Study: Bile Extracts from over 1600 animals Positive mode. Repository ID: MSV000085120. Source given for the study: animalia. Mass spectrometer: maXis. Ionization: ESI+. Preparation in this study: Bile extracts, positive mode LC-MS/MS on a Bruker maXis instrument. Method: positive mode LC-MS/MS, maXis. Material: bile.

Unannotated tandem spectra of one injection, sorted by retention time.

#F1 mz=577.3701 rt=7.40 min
95.0851;1 123.0774;1
125.0987;1 133.0983;1
153.0976;1 153.1255;1
154.1378;1 157.0853;1
171.1034;1 173.1363;1
184.0773;1 197.1209;1
203.1274;1 225.1094;7
229.1405;1 239.0874;2
259.1454;1 267.1208;2
269.1352;1 281.0823;1
281.1369;6 282.1403;1
313.2743;2 319.2220;16
320.1586;1 320.2227;3
321.2234;1 323.1362;1
375.1610;1 375.2506;10
376.2500;2 377.2300;1
377.2709;1 487.3353;1
575.3632;2 577.3698;100

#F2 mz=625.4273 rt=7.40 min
147.1219;2 168.0027;2
241.1442;2 287.9441;2
297.1656;4 331.9607;3
351.2476;14 352.2484;5
353.2672;5 393.9675;6
407.2732;5 409.2928;2
410.2959;2 413.9785;2
415.9642;2 455.9923;3
475.9930;4 477.9847;5
540.0052;12 541.0148;5
558.0181;5 622.0282;81
622.4001;2 622.9660;6
623.0320;27 623.4111;17
625.4287;100

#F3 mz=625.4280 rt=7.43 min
241.1386;1 243.1520;3
297.1671;2 313.2713;1
331.9623;2 351.2492;21
352.2552;5 353.2657;3
393.9725;2 407.2768;9
408.2882;2 413.9737;1
415.9697;2 455.9891;2
475.9953;3 477.9865;3
478.9835;2 540.0004;10
541.0090;2 558.0234;2
621.7951;1 621.8269;1
622.0280;54 622.4117;2
622.9382;2 623.0278;16
623.4135;13 625.4268;100

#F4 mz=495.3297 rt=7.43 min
95.0877;4 99.0580;4
104.0819;4 104.1140;5
107.0873;4 111.0409;5
119.0837;4 121.1067;4
137.1012;4 139.0771;7
169.0416;5 179.0658;5
183.0603;14 184.0788;8
189.1207;6 191.1793;4
199.0579;6 223.1956;4
240.0945;4 247.2122;4
267.1577;3 311.2638;6
313.2675;6 327.2896;4
339.2947;5 352.2314;3
368.2455;6 379.2492;4
401.3007;4 462.3788;4
479.3535;5 493.3225;14
493.3469;18 495.3264;100

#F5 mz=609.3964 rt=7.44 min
121.1047;2 147.1150;3
153.1316;3 184.0771;6
189.1128;2 200.9484;3
203.0969;4 219.1287;3
225.1059;4 245.1921;2
249.1872;2 265.1123;3
268.1483;3 271.1151;3
296.1344;2 297.1334;7
299.1134;2 299.1440;2
299.2565;2 311.2545;2
313.1352;5 333.2413;2
335.2543;2 339.2886;2
351.2462;10 352.2567;3
407.2657;3 547.3917;3
573.3794;2 577.3584;4
606.3313;3 606.3832;4
606.4069;5 607.2609;2
607.3849;28 609.3958;100

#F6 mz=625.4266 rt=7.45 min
109.1003;1 169.1268;1
209.1145;1 241.1401;1
243.1595;2 269.9477;1
289.9499;1 297.1648;2
331.9561;1 351.2489;13
352.2520;2 353.2610;1
393.9695;1 407.2750;5
408.2811;1 409.2856;1
413.9681;1 415.9740;1
455.9924;1 475.9891;2
477.9869;2 478.9881;1
540.0109;5 541.0115;1
558.0134;1 593.3842;1
594.3978;1 621.8066;1
622.0299;30 622.4050;1
622.9437;1 623.0309;9
623.4113;9 625.4263;100

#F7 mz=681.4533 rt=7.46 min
119.0876;3 121.0988;4
181.1206;2 193.1236;2
230.1480;2 239.1033;3
251.2230;3 257.1689;2
261.1706;2 273.1594;2
297.1674;3 313.2674;2
335.2591;5 351.2518;10
353.1944;5 365.2316;3
365.2697;3 366.2772;3
367.2052;5 367.2870;2
369.2273;3 370.1466;2
403.1776;2 407.2722;4
413.2580;2 481.2672;3
505.3586;2 625.3879;4
625.4437;3 677.4562;2
678.4576;9 679.2261;3
679.2952;6 679.4241;35
679.4684;42 681.4584;100

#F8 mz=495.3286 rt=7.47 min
97.1074;8 119.0797;6
123.0502;5 123.1066;5
133.1091;4 137.0496;6
139.0894;7 145.0998;9
149.1277;4 151.0746;5
151.1450;4 166.1027;5
179.0184;4 183.0629;10
184.0693;19 213.1134;4
218.1514;5 229.1550;6
243.1214;4 249.2136;4
306.2244;6 311.2482;10
313.2756;7 323.2749;4
333.2179;4 339.2670;6
339.2960;5 347.2253;5
478.3614;5 492.2768;6
492.3339;11 493.2049;6
493.3140;100 495.3287;50

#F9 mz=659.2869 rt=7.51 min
102.0570;4 105.0684;3
130.0871;4 141.0978;3
151.1127;3 153.1212;3
184.0738;3 187.1184;4
189.1157;4 227.1194;3
237.1509;3 241.1419;5
261.1757;3 279.2376;3
302.2227;3 309.2530;3
311.2666;3 313.2706;7
314.1724;3 333.2209;4
335.2496;4 337.2649;4
347.2202;5 347.2531;6
349.2340;4 363.2681;3
381.2174;3 381.3077;4
426.3195;3 521.3369;3
593.3892;8 595.4496;3
656.3821;4 656.4302;4
657.4052;9 659.2853;100

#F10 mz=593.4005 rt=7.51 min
95.0867;2 122.0634;1
177.0932;1 188.1381;1
191.1088;1 209.1187;1
210.1140;1 241.1388;4
243.1585;2 244.1579;1
253.0949;2 255.1173;3
267.1548;1 277.1878;1
282.1425;2 283.1144;3
285.2422;1 297.1287;2
297.1634;4 311.1320;2
313.2704;2 319.2243;17
320.2318;2 321.2433;1
323.1509;1 339.1522;1
375.2448;7 376.2325;1
547.3601;1 561.3500;2
564.3766;1 590.3600;2
590.3952;1 591.2728;3
591.3898;12 593.4019;100

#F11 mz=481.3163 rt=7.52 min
95.0895;5 105.0718;6
107.0772;5 107.0904;4
111.0317;4 121.1010;5
123.1208;5 125.0629;13
135.1150;9 136.0574;4
149.1359;4 163.1171;5
169.0714;4 172.1161;5
197.0559;4 197.0746;6
226.1436;7 238.2120;5
285.2249;4 299.2584;8
313.2640;12 314.2561;4
324.2863;4 333.2363;5
363.2537;6 435.3074;4
464.3733;4 465.2340;5
478.2918;4 479.2420;5
479.3012;19 479.3336;20
479.3773;11 481.3107;100

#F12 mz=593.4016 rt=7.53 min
135.1099;1 153.1312;1
193.1288;1 194.0956;1
221.1548;1 241.1338;2
243.1577;2 253.0694;1
253.1024;1 255.1248;1
267.1132;1 283.1102;3
285.1114;1 295.1553;1
297.1089;1 297.1650;2
298.1730;2 306.2184;1
311.1519;1 319.1494;1
319.2241;12 320.2260;3
327.1887;1 336.2628;1
338.1505;1 339.2192;1
375.2068;2 375.2476;7
376.2351;2 521.3750;1
561.3777;2 563.2542;1
563.3625;1 590.3848;1
591.3865;15 593.4030;100

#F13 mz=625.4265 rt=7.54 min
137.0959;2 285.9513;2
287.9506;2 290.9289;2
311.1478;12 313.2744;4
331.9590;3 351.2522;8
351.9675;3 373.9592;2
391.9634;2 393.9680;8
407.2563;2 413.9778;5
415.9750;4 455.9856;5
457.9953;2 475.9845;3
477.9849;6 540.0074;19
541.0126;7 558.0143;8
621.8611;3 622.0280;100
622.4235;6 622.9636;5
623.0286;33 623.4120;44
625.4295;65

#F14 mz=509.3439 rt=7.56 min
95.0849;3 97.1037;5
109.1037;9 111.1118;2
163.1045;2 167.0746;3
183.1379;4 184.0738;6
184.8813;2 197.0749;15
199.0906;4 203.1290;2
212.1611;2 213.1228;2
228.2308;6 251.2291;4
253.1053;2 253.2069;2
256.1913;3 256.2612;30
257.2572;3 274.2706;4
283.1492;3 283.2594;24
284.2609;2 297.2607;2
311.2097;3 311.2529;3
312.2578;2 313.2674;6
336.2237;2 349.2252;2
368.2979;2 507.2748;5
507.3301;20 509.3436;100

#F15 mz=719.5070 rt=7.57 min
111.0812;2 124.9919;2
153.0934;2 173.0756;2
184.0735;44 185.0772;4
189.1109;2 225.1134;2
311.2496;2 319.2282;4
337.2295;2 351.2485;3
363.2848;3 365.2337;6
367.2421;6 379.2413;2
391.2444;2 393.2589;4
393.3062;5 394.2916;3
395.3114;2 405.2967;2
407.2483;2 421.2511;3
423.2685;2 519.3300;3
549.3464;3 549.3716;3
619.4063;3 620.4177;3
687.4274;2 716.4263;3
717.4438;11 717.4929;9
717.5803;2 719.5024;100

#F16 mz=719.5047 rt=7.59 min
104.1094;2 125.0024;2
184.0748;39 185.0777;5
226.9464;2 305.2404;1
319.2184;3 321.2415;2
333.2328;2 351.2330;2
363.1639;1 365.2331;7
367.2486;4 368.2352;2
393.2921;4 395.2463;2
395.2965;2 409.1729;1
421.2485;4 423.2679;3
549.3753;4 550.3694;1
551.4277;2 619.4318;4
620.4307;2 649.4023;2
649.4721;2 651.4253;2
651.4884;2 661.4509;2
663.4664;3 716.3964;2
716.4687;3 717.4374;8
717.4937;8 719.5059;100

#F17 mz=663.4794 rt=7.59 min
95.0449;2 107.0879;2
125.0011;3 135.1101;2
150.1067;2 153.1227;2
184.0717;18 185.0791;3
189.1152;2 193.1293;2
277.2195;2 299.2693;2
309.2030;3 311.2603;3
313.2214;2 313.2790;2
333.2231;2 337.2201;2
337.2738;3 353.2262;6
354.2410;2 367.2072;2
367.2562;2 367.2813;2
371.1711;2 381.2291;2
393.2219;2 393.3025;2
409.2454;3 521.3511;2
564.3915;2 593.3884;2
595.3904;2 660.4520;6
661.4575;20 663.4774;100

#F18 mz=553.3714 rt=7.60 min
109.1007;4 112.0849;4
113.0489;4 113.0993;6
135.0786;6 137.0823;4
149.0927;4 162.0981;4
173.1174;7 177.1367;4
184.0709;10 203.1251;4
209.1131;3 213.1118;5
227.1349;6 239.0717;11
240.0976;6 241.1044;15
242.0672;4 245.1403;7
253.0769;5 255.1219;14
269.1296;13 297.1126;5
301.1557;4 311.1446;6
313.2710;10 341.3148;4
407.2678;5 493.3662;5
507.3695;5 537.4072;3
550.3007;4 550.3456;6
551.3631;44 553.3690;100

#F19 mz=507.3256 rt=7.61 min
95.0873;7 109.1039;6
121.0674;2 135.0444;2
149.1310;2 153.0816;3
159.1231;4 167.1020;3
173.1029;3 174.1121;2
177.1341;2 182.1509;2
184.0703;3 193.1829;2
194.1493;2 197.0804;14
209.1211;2 229.1557;2
239.1270;2 241.2096;2
253.1077;4 255.1171;2
257.2299;2 264.2481;2
301.2800;2 311.2324;2
311.2600;7 312.2491;2
313.2709;5 328.2875;2
333.2213;2 339.2839;3
363.2368;2 422.1907;2
505.3329;9 507.3210;100

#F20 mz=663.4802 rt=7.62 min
125.0046;3 125.0977;3
135.0776;2 135.1204;4
184.0740;69 185.0743;3
193.1226;4 229.1304;2
275.1595;2 281.1273;2
301.1616;2 307.2279;2
311.2538;3 322.1753;3
322.2309;3 335.2205;2
335.2558;4 337.2398;2
337.2827;2 339.2885;3
347.2596;2 353.1808;3
353.2421;3 393.2818;2
409.2513;4 491.3177;2
491.3610;2 533.3293;2
535.3638;3 593.4111;4
660.3543;2 660.4307;6
661.2408;2 661.3999;15
661.4513;25 663.4775;100

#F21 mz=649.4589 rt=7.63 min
99.0835;2 109.1009;3
119.0894;3 184.0644;2
189.1214;3 217.0799;2
267.1688;2 275.1956;2
293.2036;2 295.1367;2
299.2523;4 309.2384;3
323.2230;14 324.2209;3
325.2054;3 334.2391;2
335.2596;4 339.2943;3
349.2357;3 353.1700;2
353.1983;2 353.2594;3
356.2603;2 377.2325;2
379.2008;2 379.2497;6
380.2524;3 409.2563;2
417.2888;2 579.3380;3
616.3757;2 646.3864;3
647.2708;2 647.3524;3
647.4128;9 649.4617;100

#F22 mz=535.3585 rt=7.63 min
109.0722;3 118.0878;3
153.1264;3 158.1611;3
177.0755;2 193.0712;3
223.0553;3 224.0338;2
225.0544;6 225.0779;7
225.1099;19 232.2069;2
237.1081;2 241.0702;3
241.1066;4 255.2270;3
277.1444;3 285.0003;3
290.1647;2 300.0638;3
304.2411;3 309.2745;3
313.2677;3 333.2194;3
335.2509;2 337.2932;3
339.2788;3 340.2806;2
355.0585;2 363.2220;3
467.2985;4 497.2649;2
532.3602;3 533.2903;5
533.3511;15 535.3604;100

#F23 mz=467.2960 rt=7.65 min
95.0494;4 121.0927;5
135.1156;7 143.0726;8
150.1306;4 154.1157;5
155.0290;11 155.1103;4
159.1125;4 170.0777;4
171.1130;5 173.1134;4
186.1490;6 191.1821;5
193.0462;5 214.1868;5
250.1997;6 267.2216;4
281.1834;6 282.2067;9
282.2438;6 306.2570;4
313.2748;13 324.2385;5
339.3124;5 341.2753;5
404.3106;6 436.3409;10
440.3318;6 450.3558;8
464.3063;5 464.3596;5
465.3073;13 467.2946;100

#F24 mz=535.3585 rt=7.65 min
95.0833;6 107.0900;8
109.1026;4 121.1024;7
175.0799;5 187.0860;4
197.0813;4 209.1150;5
211.0520;4 221.0765;17
223.0691;4 225.0753;28
225.1058;40 226.0329;4
226.1177;9 227.0852;4
227.1202;6 235.0942;4
239.0643;4 241.1030;5
253.1382;4 257.1777;4
269.1308;4 300.2338;4
313.2690;10 333.0962;4
333.2381;9 335.2571;23
336.2707;4 339.2893;5
467.2952;5 503.1395;4
532.3638;8 533.2822;6
533.3481;26 535.3528;100

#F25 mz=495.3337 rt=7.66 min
95.0847;3 97.0671;3
104.1091;3 119.0853;2
127.1141;2 135.1165;3
139.0761;2 151.1386;2
157.0872;4 183.0984;7
184.0617;3 185.0698;2
189.1171;2 194.1268;2
197.0768;3 211.0913;10
212.1029;2 227.1186;2
239.2385;2 245.1328;4
265.2596;2 273.1088;2
285.2407;10 297.1697;2
299.2442;4 311.2578;2
313.2729;10 335.2565;2
367.2807;2 377.2635;5
455.3181;2 462.3456;2
492.2804;2 493.3092;4
493.3396;6 495.3277;100

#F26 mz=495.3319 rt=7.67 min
95.0879;3 123.0765;2
125.0625;2 125.0911;3
128.0513;2 135.1165;3
137.0622;3 141.0693;2
153.0553;2 155.0273;2
169.1602;2 183.1011;12
184.0679;9 187.0836;4
197.0681;4 209.1167;6
211.0704;3 211.0955;15
217.0957;2 239.1023;2
239.1210;3 268.1165;3
285.2228;5 299.2531;4
307.2220;2 313.2707;19
335.2561;3 339.2812;2
341.2976;3 363.2538;4
377.2700;3 397.2117;2
492.3439;2 493.2546;2
493.3477;9 495.3325;100

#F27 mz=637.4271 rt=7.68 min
109.0961;2 147.1190;3
149.0905;3 184.0713;3
226.9391;3 227.1243;2
229.1475;3 265.1030;6
282.1600;3 297.1312;7
309.1680;4 325.1067;3
325.1517;5 327.1707;3
327.2406;3 338.2059;3
351.2533;8 353.0992;2
353.2560;3 356.2064;3
365.2526;2 379.2878;4
407.2700;4 435.2682;2
504.3564;2 523.3069;2
545.3516;3 563.3835;3
577.3893;2 579.3918;2
603.3206;2 634.4197;4
634.4709;3 635.3071;4
635.4109;38 637.4274;100

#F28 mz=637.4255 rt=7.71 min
111.1192;3 121.0693;3
133.1096;3 135.1193;3
150.1049;3 159.0774;3
173.1088;3 184.0671;3
233.0733;3 249.2197;3
255.1674;3 271.1630;3
282.1718;6 283.2224;3
297.0963;4 297.1292;9
309.1752;3 313.2794;4
314.2779;3 321.1346;3
325.1463;5 337.2669;3
338.2703;3 351.2412;7
355.1703;3 379.2714;3
380.2042;3 381.2881;3
407.2786;5 571.3700;3
602.4443;3 603.3782;4
634.4199;6 635.2827;7
635.4324;30 637.4277;100

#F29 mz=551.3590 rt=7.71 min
109.1045;7 137.0600;5
175.0809;5 177.1179;6
209.0665;5 209.1199;6
211.0935;41 212.0979;4
217.1454;5 227.1246;5
237.0708;8 239.0913;34
240.0858;6 241.1006;18
253.1155;6 255.0838;5
267.1189;12 268.1254;7
269.1312;8 282.1713;4
283.1528;6 297.0936;4
297.1245;5 313.2740;24
314.2760;7 323.1550;6
339.2791;16 340.2917;11
361.2724;5 481.3112;10
493.3635;4 495.3475;6
507.3568;5 549.2084;8
549.3730;100 551.3596;63

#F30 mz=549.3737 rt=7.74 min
109.1088;3 159.1087;3
167.0733;3 189.1143;3
190.0290;2 191.1001;4
198.9827;2 209.0774;8
211.0933;37 212.0883;3
213.1081;3 237.0742;3
239.0866;23 240.0947;3
245.1297;4 249.1073;3
251.1250;3 253.1411;2
258.1682;2 265.1109;2
267.1196;14 267.1623;3
273.1884;2 295.1104;4
313.2699;7 314.2727;3
322.1871;2 325.2786;2
339.2895;19 340.2943;3
361.2754;2 481.3185;9
482.3067;4 496.3952;2
547.3513;34 549.3693;100
